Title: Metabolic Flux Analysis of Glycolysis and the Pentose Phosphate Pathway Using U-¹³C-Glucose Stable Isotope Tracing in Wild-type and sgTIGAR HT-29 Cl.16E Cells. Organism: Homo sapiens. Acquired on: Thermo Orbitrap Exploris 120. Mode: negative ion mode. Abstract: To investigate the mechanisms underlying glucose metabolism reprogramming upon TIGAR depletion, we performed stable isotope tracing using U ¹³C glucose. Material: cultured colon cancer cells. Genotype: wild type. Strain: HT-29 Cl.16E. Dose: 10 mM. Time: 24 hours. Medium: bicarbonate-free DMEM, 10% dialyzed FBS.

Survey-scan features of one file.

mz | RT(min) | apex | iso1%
660.9826 | 5.86 | 2.4e5 | -
195.0331 | 5.87 | 1.6e6 | -
117.0104 | 5.87 | 1.2e6 | -
115.0222 | 5.87 | 5.8e5 | -
427.9642 | 5.87 | 3.0e5 | -
175.0159 | 5.87 | 2.8e5 | -
449.9463 | 5.87 | 2.8e5 | -
111.0088 | 5.87 | 1.6e6 | -
196.0365 | 5.87 | 1.4e6 | -
113.0155 | 5.87 | 9.1e5 | -
318.8768 | 5.87 | 5.1e5 | -
116.0256 | 5.87 | 3.1e5 | -
547.9232 | 5.87 | 2.8e5 | -
219.0623 | 5.87 | 2.1e5 | 14
196.8949 | 5.88 | 1.4e6 | -
203.0230 | 5.88 | 2.5e5 | -
149.0092 | 5.89 | 4.2e5 | -
216.9284 | 5.89 | 3.6e5 | -
469.0979 | 5.89 | 2.3e5 | 30
194.9058 | 5.89 | 6.3e5 | -
116.9286 | 5.89 | 4.5e5 | -
456.8461 | 5.89 | 3.6e5 | -
203.0673 | 5.89 | 2.8e5 | -
121.0295 | 5.89 | 2.4e5 | -
336.8874 | 5.90 | 3.7e5 | -
576.8051 | 5.90 | 2.5e5 | -
134.8947 | 5.90 | 3.9e5 | -
196.0365 | 5.91 | 9.9e5 | -
165.0193 | 5.91 | 4.1e5 | 17
238.9104 | 5.91 | 2.3e5 | -
260.8923 | 5.91 | 3.0e5 | -
154.9656 | 5.91 | 2.9e5 | -
134.0361 | 5.91 | 8.0e5 | -
116.9286 | 5.92 | 5.0e5 | -
215.0504 | 5.92 | 2.1e5 | -
74.0240 | 5.92 | 1.8e6 | -
141.0171 | 5.92 | 1.6e6 | -
89.0430 | 5.92 | 1.5e6 | -
115.0037 | 5.92 | 1.3e6 | -
178.0259 | 5.92 | 1.1e6 | -
132.0294 | 5.93 | 1.1e6 | -
179.0293 | 5.93 | 1.0e6 | -
73.0206 | 5.93 | 9.6e5 | -
86.0328 | 5.93 | 5.8e5 | -
131.0260 | 5.93 | 2.8e5 | -
72.0172 | 5.93 | 2.6e5 | -
385.0014 | 5.93 | 2.5e5 | -
168.9894 | 5.93 | 3.9e5 | -
115.0222 | 5.94 | 1.4e6 | -
342.8954 | 5.94 | 2.2e5 | -
177.0226 | 5.94 | 1.3e6 | -
296.0565 | 5.94 | 5.4e5 | -
173.0092 | 5.94 | 2.9e5 | -
116.0256 | 5.95 | 1.3e6 | -
86.0329 | 5.95 | 1.3e6 | -
130.0227 | 5.95 | 1.2e6 | -
114.0189 | 5.95 | 6.7e5 | -
282.9577 | 5.95 | 5.3e5 | 5
176.0192 | 5.95 | 5.1e5 | -
129.0194 | 5.95 | 5.0e5 | -
87.0362 | 5.95 | 1.4e6 | -
131.0261 | 5.95 | 5.8e5 | -
364.9607 | 5.95 | 2.5e5 | 9
177.0226 | 5.96 | 1.3e6 | -
130.0227 | 5.96 | 1.0e6 | -
175.0158 | 5.96 | 6.6e5 | -
85.0295 | 5.96 | 5.3e5 | -
327.0705 | 5.96 | 4.9e5 | -
200.9546 | 5.97 | 2.2e5 | -
146.9660 | 5.97 | 4.1e5 | -
194.9059 | 5.98 | 9.0e5 | -
134.8947 | 5.98 | 3.7e5 | -
116.9286 | 5.98 | 5.8e5 | -
92.0345 | 5.98 | 5.0e5 | -
241.0595 | 5.99 | 3.4e5 | 10
113.0155 | 6.00 | 5.6e5 | -
194.0297 | 6.00 | 4.4e5 | -
145.0617 | 6.00 | 2.9e5 | -
194.0684 | 6.00 | 8.7e5 | 16
172.0008 | 6.00 | 4.7e5 | -
205.0739 | 6.00 | 2.7e5 | -
440.1325 | 6.00 | 2.2e5 | 21
115.0037 | 6.01 | 2.0e6 | -
201.0255 | 6.01 | 1.6e6 | -
117.0104 | 6.01 | 1.5e6 | -
196.0365 | 6.01 | 1.1e6 | -
195.0718 | 6.01 | 8.0e5 | -
148.0719 | 6.01 | 3.1e5 | -
411.0218 | 6.01 | 2.1e6 | 3
408.0117 | 6.01 | 1.0e6 | -
88.0404 | 6.01 | 3.1e5 | -
171.0411 | 6.01 | 2.3e5 | -
147.0686 | 6.01 | 2.1e5 | -
410.0184 | 6.01 | 1.6e6 | -
74.0247 | 6.01 | 1.4e6 | -
112.0517 | 6.01 | 8.9e5 | -
145.0619 | 6.01 | 5.8e5 | 17
92.0345 | 6.01 | 5.8e5 | -
409.0151 | 6.01 | 5.6e5 | -
402.9949 | 6.01 | 5.0e5 | 10
